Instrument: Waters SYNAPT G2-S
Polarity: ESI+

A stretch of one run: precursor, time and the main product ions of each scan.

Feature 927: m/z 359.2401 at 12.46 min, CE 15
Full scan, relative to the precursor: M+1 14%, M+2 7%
strong (>30%): 144.0781 217.1349 224.0341 240.9274 269.3067 310.9416 314.1975 321.1644 326.9642 340.1775

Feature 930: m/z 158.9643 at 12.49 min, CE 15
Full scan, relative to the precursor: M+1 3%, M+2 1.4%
strong (>30%): 107.0639 108.0836 119.1316 120.0810 130.0681 140.1301 146.0979 148.0727

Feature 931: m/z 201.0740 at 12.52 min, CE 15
strong (>30%): 139.0548 141.0594 144.0787 154.0674 161.0828 175.0357

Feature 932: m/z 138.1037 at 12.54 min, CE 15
strong (>30%): 138.0963 138.1040

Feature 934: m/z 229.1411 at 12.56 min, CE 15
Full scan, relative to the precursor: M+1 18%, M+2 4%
strong (>30%): 100.1318 102.9289 110.0629 110.1252 114.0556 116.8378 118.0752 121.8673 123.0894 125.1189 127.0060 135.0926 148.1149 159.1033 160.0888 163.0884 168.8253 172.0282 174.1011 181.0446 186.0359 194.0614 203.1554 205.1575 208.8085 209.0334 209.0446 224.7745

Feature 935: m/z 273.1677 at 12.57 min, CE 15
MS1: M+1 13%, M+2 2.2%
strong (>30%): 117.0771 146.0953 149.0116 254.1459 273.1701
medium (5-30%): 113.9174 122.0805 146.0716 188.1443 205.9791 213.9952 215.1226 216.1524 236.1002

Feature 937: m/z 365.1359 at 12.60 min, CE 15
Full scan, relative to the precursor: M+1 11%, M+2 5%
strong (>30%): 108.1023 210.0713 280.7689 281.1151 293.1581 310.1808 323.1454 349.1989

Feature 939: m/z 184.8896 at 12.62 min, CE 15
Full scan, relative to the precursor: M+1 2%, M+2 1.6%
strong (>30%): 106.0648 106.9212 106.9617 110.1410 114.0435 123.1250 124.1122 139.1283 141.0918 145.0804 146.1036 147.9848 151.9835 152.1641 157.0625 160.0971 161.2104 162.2120 164.8886 167.2064 169.8033 170.9166 174.9818 175.0600 180.8195

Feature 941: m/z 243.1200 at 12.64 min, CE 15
strong (>30%): 124.0893 140.1110 145.0801 162.1025 164.1289 165.1118 171.0699 176.1104 184.8871 186.0867 187.1249 187.1331 218.1652

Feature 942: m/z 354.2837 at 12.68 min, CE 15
strong (>30%): 148.0885 219.0249 269.1720 273.1149 290.2182

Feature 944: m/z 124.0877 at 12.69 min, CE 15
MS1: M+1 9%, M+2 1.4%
strong (>30%): 108.0533 124.0850 124.0891

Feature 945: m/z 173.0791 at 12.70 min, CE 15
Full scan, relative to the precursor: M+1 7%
strong (>30%): 113.0069 142.0643 143.0758 148.0912 159.1071 160.0952

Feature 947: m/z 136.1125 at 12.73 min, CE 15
strong (>30%): 106.0659 136.1124

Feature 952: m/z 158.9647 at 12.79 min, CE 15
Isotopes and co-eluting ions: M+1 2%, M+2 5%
strong (>30%): 120.0829 121.0767 122.0678 123.0835 132.0820 143.0618 144.0786

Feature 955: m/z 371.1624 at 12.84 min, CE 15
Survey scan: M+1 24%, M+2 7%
strong (>30%): 184.8872 186.8896 228.1633 290.1571 308.3206 331.2430 355.0667

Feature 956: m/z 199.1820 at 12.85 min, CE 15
strong (>30%): 128.0625 141.0575 144.0813 145.0731 158.1020 169.0873 170.0716 183.0938 186.1255

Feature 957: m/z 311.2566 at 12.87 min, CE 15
strong (>30%): 119.0852 157.1036 158.0303 175.1038 223.1127 250.9811 268.9018 285.6886 295.1449

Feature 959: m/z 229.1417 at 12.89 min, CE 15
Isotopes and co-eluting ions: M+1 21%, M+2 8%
strong (>30%): 107.9025 110.0172 130.0625 138.1698 149.0717 149.1793 151.1951 160.0748 166.9543 168.0796 170.8006 174.1262 175.0948 183.7971 184.9544 192.9616 196.9595 208.1238 210.9911 216.8358 222.0857 229.1414
medium (5-30%): 110.9567 154.0659 174.1334 203.9079 213.9921 224.1639

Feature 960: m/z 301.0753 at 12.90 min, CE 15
strong (>30%): 120.0822 132.0829 162.0140 175.0878 214.0665 232.1785 273.9282 279.7227
medium (5-30%): 151.0905 176.0822

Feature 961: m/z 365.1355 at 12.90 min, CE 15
strong (>30%): 119.0899 172.1142 174.0145 194.0533 206.1900 297.2025 307.1137 313.1749 339.9604

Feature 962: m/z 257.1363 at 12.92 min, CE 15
strong (>30%): 145.0853 162.1011 172.1113 187.1123 216.1413 244.0933

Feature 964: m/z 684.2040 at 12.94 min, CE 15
strong (>30%): 147.0679 207.0320 266.9993 281.0507 341.0180 430.0898 431.0870 642.1407
medium (5-30%): 149.0631 159.0179 169.0237 221.0868 284.2618 321.1670 342.0204 355.0700 356.0714 365.7311 388.9795 395.1982 400.9902 429.0907 477.1747 529.8055 585.1642 625.8541 626.0176 643.1205

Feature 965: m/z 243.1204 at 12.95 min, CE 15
strong (>30%): 107.0736 124.0871 146.0234 147.0924 154.9502 162.1043 162.9869 185.0429 207.0477 208.8611 213.1138 228.1191

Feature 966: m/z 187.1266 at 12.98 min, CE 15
strong (>30%): 105.0450 122.0845 149.0730 149.1065 151.0519 174.1054 184.0931 187.1244

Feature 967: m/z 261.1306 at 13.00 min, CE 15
strong (>30%): 131.0739 133.1009 157.0881 188.1194 191.0839 193.0898 204.1738 232.2090 234.1078 243.1250 248.1414 261.1315

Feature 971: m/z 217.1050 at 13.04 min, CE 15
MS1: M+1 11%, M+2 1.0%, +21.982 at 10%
strong (>30%): 119.0527 134.0956 135.0889 147.0797 160.0860 161.1057 178.1328 200.1120 203.1048 217.1078
medium (5-30%): 145.9302 147.0956 163.1310 175.1266 176.1111 178.0934 188.0567

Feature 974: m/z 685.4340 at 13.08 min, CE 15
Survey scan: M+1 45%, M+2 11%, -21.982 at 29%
strong (>30%): 685.4359
medium (5-30%): 207.0331 341.0194 429.0927
weak (<5%): 170.9044 188.1856 192.1640 208.0298 221.0859 230.8150 256.0605 257.7466 281.0497 343.0162 355.0721 356.0714 367.6502 407.3518 416.7854 430.0901 431.0810 461.1131 474.2172 513.8951 573.9061 579.0117 602.0562 679.2122

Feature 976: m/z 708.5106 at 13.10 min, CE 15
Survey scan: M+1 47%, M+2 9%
strong (>30%): 495.2679 496.2681 551.3226 552.3340 663.4518
medium (5-30%): 182.0560 280.1853 305.0121 325.2805 329.0835 438.8062 439.2037 440.2018 487.8551 495.8197 499.1298 542.4446 552.3456 557.6750 571.5354 575.0728 607.3841 607.3952 609.3911 664.2053 664.4565 665.4590 670.4665

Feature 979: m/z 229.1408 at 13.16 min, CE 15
strong (>30%): 103.0027 104.1062 107.0428 107.0608 118.0154 118.0645 125.0456 131.0149 131.9523 133.0794 138.8882 140.9117 143.9528 157.9360 158.0901 167.0755 168.0694 173.0406 175.9980 178.0418 183.1047 189.9675 190.1362 191.0172 198.0914 212.1351 222.8870 227.1196

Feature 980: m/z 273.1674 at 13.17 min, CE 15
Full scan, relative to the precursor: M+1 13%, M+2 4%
strong (>30%): 110.8923 273.1687
medium (5-30%): 105.0677 116.0533 124.1655 142.1683 146.0990 160.1106 162.1274 174.0923 174.1039 195.0596 211.9655 212.0939 221.2622 230.0737 231.0341 232.0739 254.8467 255.1716

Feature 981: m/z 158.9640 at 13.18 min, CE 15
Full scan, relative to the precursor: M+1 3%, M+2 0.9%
strong (>30%): 115.0565 121.0768 143.0742
medium (5-30%): 118.0657

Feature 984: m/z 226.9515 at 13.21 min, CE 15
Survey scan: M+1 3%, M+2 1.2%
strong (>30%): 107.0638 114.0186 118.9641 125.9114 130.1706 132.8233 134.1001 148.0911 149.0822 151.9058 154.2010 155.0607 167.0741 168.1416 171.0979 172.0893 176.9429 176.9514 183.0875 186.0923 188.8617 189.8000 190.1128 200.8420 204.8425 212.2311 218.7551 223.9623

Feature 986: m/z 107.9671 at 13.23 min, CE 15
strong (>30%): 108.0825

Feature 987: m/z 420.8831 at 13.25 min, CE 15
strong (>30%): 146.9815 148.9341 158.9636 172.1171 198.8730 199.1274 211.0289 242.1356 287.1975 297.1817 353.0947 353.1802 407.3271 418.4964

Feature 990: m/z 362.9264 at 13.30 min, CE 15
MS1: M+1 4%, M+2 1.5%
strong (>30%): 158.9633 162.0203 174.9939 224.1160 240.1097 308.1263 324.9877 336.1952
medium (5-30%): 264.1151

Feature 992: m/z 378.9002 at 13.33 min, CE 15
strong (>30%): 106.9508 107.9667 123.0908 142.9398 143.0870 148.0841 155.0570 170.0985 190.1224 199.0935 203.0311 214.1198 216.1289 240.1266 241.1166 242.8511 262.0998 265.1302 266.0933 270.1681 272.1691 277.1343 279.1250 279.1432 281.1697 283.1451 296.1706 337.1805

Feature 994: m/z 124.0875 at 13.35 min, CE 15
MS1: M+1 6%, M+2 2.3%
strong (>30%): 103.0057 103.8897 106.0027 106.9283 109.8686 109.9459 114.0478 114.1482 114.8369 115.0431 117.8381 119.8602 121.0071 121.0444 122.0228

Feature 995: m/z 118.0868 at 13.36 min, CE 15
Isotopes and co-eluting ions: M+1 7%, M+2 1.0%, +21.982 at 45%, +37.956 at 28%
strong (>30%): 113.0385 118.0857

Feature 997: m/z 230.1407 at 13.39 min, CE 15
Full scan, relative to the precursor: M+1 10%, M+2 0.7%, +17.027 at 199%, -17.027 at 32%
strong (>30%): 107.0629 117.9437 130.8870 131.9068 144.9131 144.9351 145.0193 170.9261 171.8656 176.9560
medium (5-30%): 125.9123 148.0883 149.9192 150.9443 152.9534 160.9946 168.8779 172.0882 173.0841 194.9092 215.0997 230.1396

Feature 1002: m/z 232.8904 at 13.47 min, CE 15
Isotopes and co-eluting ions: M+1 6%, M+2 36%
strong (>30%): 132.0531 132.9038 133.0695 150.9171 175.1319 195.9323
medium (5-30%): 102.0129 149.9615 150.9367 193.9462 206.0937 218.8954

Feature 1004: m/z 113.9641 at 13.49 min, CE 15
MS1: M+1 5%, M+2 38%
strong (>30%): 106.8235 111.4764
medium (5-30%): 101.2882 101.9434 102.8487 105.4881 105.9725 110.4588

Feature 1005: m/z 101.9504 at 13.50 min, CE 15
strong (>30%): 100.2830

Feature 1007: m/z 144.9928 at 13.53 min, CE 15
strong (>30%): 103.7185 105.9527

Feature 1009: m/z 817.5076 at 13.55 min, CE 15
strong (>30%): 206.0861 258.9244 293.8061 410.2948 513.6656 694.0460
medium (5-30%): 107.0226 125.9050 136.0758 194.9223 227.0593 278.1639 289.7527 319.2889 327.0209 359.8677 378.7326 432.0519 512.0641 530.1884 544.4281 562.8010 574.0329 617.5645 678.5515 704.3081 764.8896 784.3848

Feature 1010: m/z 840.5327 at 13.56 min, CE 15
strong (>30%): 138.8958 154.0143 389.8615 414.6721 419.0536 424.1577 446.1132 496.7670 561.6295 612.8433 629.6213 630.3495 635.6849 638.0405 705.3492 768.4121 787.3828 794.1079 796.6992
medium (5-30%): 310.1783 395.6707 498.2604 500.7553 640.6267 640.8612 824.4902 825.2153 826.6693

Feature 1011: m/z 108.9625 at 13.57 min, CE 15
strong (>30%): 103.1695

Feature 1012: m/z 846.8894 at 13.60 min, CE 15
strong (>30%): 143.0443 170.0957 254.1518 458.2557 519.6892 611.6542 681.0903 698.7021 726.4539 730.8965 749.6936 781.5492 787.4198 810.3908 816.3898
medium (5-30%): 139.0513 297.1879 311.0905 406.6897 414.2329 422.7473 442.2624 563.2569 618.5477 638.8127 701.5265 736.4202 750.3577

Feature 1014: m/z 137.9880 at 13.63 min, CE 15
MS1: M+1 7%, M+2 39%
strong (>30%): 106.0382 110.0446 123.1252 127.9560

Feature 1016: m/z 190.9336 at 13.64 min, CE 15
strong (>30%): 111.9719 117.9825 127.9808 143.8589

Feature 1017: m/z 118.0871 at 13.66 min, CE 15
strong (>30%): 106.0681

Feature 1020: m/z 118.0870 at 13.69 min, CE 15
strong (>30%): 108.7860 116.0298 118.0888
